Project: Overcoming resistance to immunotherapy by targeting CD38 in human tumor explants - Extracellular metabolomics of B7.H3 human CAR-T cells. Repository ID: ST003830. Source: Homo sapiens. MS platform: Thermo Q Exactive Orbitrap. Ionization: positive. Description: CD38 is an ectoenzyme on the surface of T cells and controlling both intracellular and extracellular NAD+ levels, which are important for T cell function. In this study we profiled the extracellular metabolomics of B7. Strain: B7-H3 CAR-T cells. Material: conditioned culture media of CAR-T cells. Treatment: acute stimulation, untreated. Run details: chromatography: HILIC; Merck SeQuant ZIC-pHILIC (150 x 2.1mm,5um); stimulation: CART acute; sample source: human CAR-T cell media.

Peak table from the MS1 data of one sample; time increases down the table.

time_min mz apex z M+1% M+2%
5.96 132.094 1.9e6 - - -
5.96 132.112 1.2e6 - - -
5.96 319.116 4.1e5 - - -
5.96 86.102 3.9e5 - - -
5.96 210.079 3.7e5 - - -
5.96 326.192 3.5e5 - - -
5.96 351.186 3.0e5 - - -
5.98 132.062 2.5e6 - - -
5.98 132.118 1.2e6 - - -
5.98 80.050 1.1e6 - - -
5.98 86.100 9.0e5 - - -
5.98 86.075 8.5e5 - - -
5.98 86.088 4.5e5 - - -
6.00 118.092 2.4e6 - - -
6.00 115.076 8.2e5 - - -
6.00 118.100 7.7e5 - - -
6.00 416.261 4.6e5 - - -
6.00 514.312 3.4e5 - - -
6.00 291.070 3.0e5 - - -
6.02 119.084 3.0e6 - - -
6.02 231.098 2.3e6 - - -
6.02 132.113 9.2e5 - - -
6.04 132.142 2.2e6 - - -
6.04 132.119 1.4e6 - - -
6.04 132.087 1.1e6 - - -
6.04 291.203 5.0e5 - - -
6.06 132.085 1.1e6 - - -
6.06 288.192 5.0e5 - - -
6.06 236.125 3.5e5 - - -
6.06 70.073 3.0e5 - - -
6.07 118.052 1.9e6 - - -
6.07 276.108 5.8e5 - - -
6.07 91.736 2.8e5 - - -
6.09 86.094 1.9e6 - - -
6.09 118.121 1.7e6 - - -
6.09 257.147 1.4e6 - - -
6.09 87.094 1.3e6 - - -
6.09 118.101 1.2e6 - - -
6.09 82.065 1.0e6 - - -
6.09 176.140 8.8e5 - - -
6.09 217.082 6.3e5 - - -
6.09 203.055 4.2e5 - - -
6.11 140.068 2.6e6 - - -
6.11 259.202 4.8e5 - - -
6.13 307.111 3.1e5 - - -
6.13 186.149 2.8e5 - - -
6.17 156.042 7.1e5 - - -
6.19 185.165 3.1e5 - - -
6.19 322.176 3.0e5 - - -
6.21 248.149 1.1e6 - - -
6.21 90.066 8.8e5 - - -
6.21 142.123 6.4e5 - - -
6.21 188.001 3.4e5 - - -
6.21 171.028 3.4e5 - - -
6.21 205.020 2.6e5 - - -
6.23 150.051 2.3e6 - - -
6.23 188.060 6.1e5 - - -
6.25 170.060 2.0e6 - - -
6.25 227.079 1.1e6 1 18 -
6.25 206.095 1.0e6 - - -
6.25 337.162 4.2e5 - - -
6.25 187.072 3.7e5 - - -
6.27 132.081 3.3e6 1 10 -
6.27 117.057 9.7e5 - - -
6.27 189.068 6.8e5 - - -
6.27 115.054 6.0e5 - - -
6.27 160.076 5.8e5 - - -
6.27 239.086 4.4e5 - - -
6.27 175.087 3.3e5 - - -
6.27 150.076 2.9e5 - - -
6.29 249.061 1.5e6 - - -
6.29 409.187 1.2e6 1 22 -
6.29 160.108 7.9e5 - - -
6.29 150.011 7.6e5 - - -
6.29 142.065 6.8e5 - - -
6.29 135.036 5.0e5 - - -
6.29 273.160 4.6e5 - - -
6.30 282.120 1.7e6 - - -
6.30 205.090 8.7e5 - - -
6.30 205.110 4.3e5 - - -
6.30 167.090 3.6e5 - - -
6.32 150.064 2.4e6 - - -
6.32 208.118 1.8e6 1 15 -
6.32 143.073 1.1e6 1 17 -
6.32 190.078 9.4e5 - - -
6.32 130.065 9.3e5 - - -
6.32 188.078 7.5e5 - - -
6.32 150.068 5.4e5 - - -
6.32 150.038 5.1e5 - - -
6.32 190.075 4.2e5 - - -
6.32 150.045 3.7e5 - - -
6.32 175.054 2.8e5 - - -
6.34 105.037 1.2e6 - - -
6.34 133.027 8.8e5 - - -
6.34 100.051 7.4e5 - - -
6.34 243.053 7.2e5 - - -
6.34 218.121 5.4e5 - - -
6.34 119.069 5.3e5 - - -
6.34 140.044 5.1e5 - - -
6.34 135.003 4.3e5 - - -
6.34 155.075 3.9e5 - - -
6.34 290.269 2.7e5 - - -
6.34 188.056 2.6e5 - - -
6.36 109.063 2.3e6 - - -
6.36 105.001 5.6e5 - - -
6.36 188.082 5.6e5 - - -
6.36 74.024 5.0e5 - - -
6.36 107.066 4.9e5 - - -
6.36 164.092 2.7e5 - - -
6.36 291.116 2.6e5 - - -
6.38 134.031 8.5e5 - - -
6.38 194.023 8.5e5 - - -
6.38 85.028 5.9e5 - - -
6.38 205.082 5.7e5 - - -
6.38 157.072 5.1e5 - - -
6.38 171.063 3.0e5 - - -
6.40 87.026 2.1e6 - - -
6.40 283.123 6.3e5 - - -
6.40 196.097 4.7e5 - - -
6.40 189.087 4.4e5 - - -
6.40 75.026 3.6e5 - - -
6.42 150.065 3.1e6 - - -
6.42 138.055 2.1e6 - - -
6.42 158.068 2.1e6 - - -
6.42 155.069 2.0e6 - - -
6.42 133.037 7.8e5 - - -
6.42 388.190 6.2e5 - - -
6.42 115.021 4.8e5 - - -
6.42 241.082 4.7e5 - - -
6.42 203.139 4.3e5 - - -
6.42 237.196 4.0e5 - - -
6.42 153.066 3.6e5 - - -
6.42 191.085 3.3e5 - - -
6.42 242.284 2.8e5 - - -
6.42 313.176 2.7e5 - - -
6.44 151.058 2.7e6 - - -
6.46 156.077 5.0e5 - - -
6.46 150.040 4.3e5 - - -
6.46 156.066 3.2e5 - - -
6.46 226.180 3.1e5 - - -
6.46 174.113 3.1e5 - - -
6.46 371.148 2.9e5 - - -
6.48 221.092 1.3e6 - - -
6.48 203.082 7.1e5 - - -
6.48 113.048 3.3e5 - - -
6.48 74.060 2.7e5 - - -
6.50 204.087 1.4e6 - - -
6.50 87.100 6.2e5 - - -
6.50 213.123 5.6e5 - - -
6.50 150.077 4.7e5 - - -
6.50 199.064 4.7e5 - - -
6.50 282.049 4.5e5 - - -
6.50 187.144 3.6e5 - - -
6.50 221.083 3.0e5 - - -
6.50 250.051 3.0e5 - - -
6.51 238.109 1.3e6 - - -
6.51 90.055 7.1e5 - - -
6.51 374.136 4.9e5 - - -
6.51 172.078 4.0e5 - - -
6.51 237.113 3.6e5 - - -
6.51 221.113 2.7e5 - - -
6.53 130.050 2.8e6 - - -
6.53 114.092 1.3e6 - - -
6.53 253.109 1.0e6 1 15 -
6.53 275.091 8.3e5 - - -
6.53 270.135 7.2e5 - - -
6.53 374.109 7.1e5 - - -
6.53 186.076 6.7e5 - - -
6.53 222.097 6.2e5 - - -
6.53 150.067 5.7e5 - - -
6.53 373.113 3.9e5 - - -
6.55 266.075 3.2e6 1 11 -
6.55 230.102 9.3e5 1 13 -
6.55 348.066 4.6e5 - - -
6.55 126.055 3.8e5 - - -
6.57 178.123 9.2e5 - - -
6.57 113.048 4.6e5 - - -
6.57 245.090 2.6e5 - - -
6.59 104.071 2.9e6 - - -
6.59 302.152 4.5e5 - - -
6.59 279.159 3.7e5 - - -
6.61 159.077 5.4e5 - - -
6.61 193.134 2.7e5 - - -
6.65 178.108 5.0e5 - - -
6.65 232.082 2.6e5 - - -
6.67 224.113 2.8e5 - - -
6.69 166.108 2.6e6 1 7 -
6.69 160.097 1.1e6 - - -
6.69 168.139 5.6e5 - - -
6.69 205.132 3.6e5 - - -
6.69 171.149 3.4e5 - - -
6.69 240.142 3.0e5 - - -
6.71 152.048 5.9e5 - - -
6.71 155.107 3.8e5 - - -
6.71 245.066 3.2e5 - - -
6.75 239.139 2.3e6 - - -
6.75 177.087 9.1e5 - - -
6.75 263.076 6.8e5 - - -
6.75 286.105 5.2e5 - - -
6.75 392.288 3.3e5 - - -
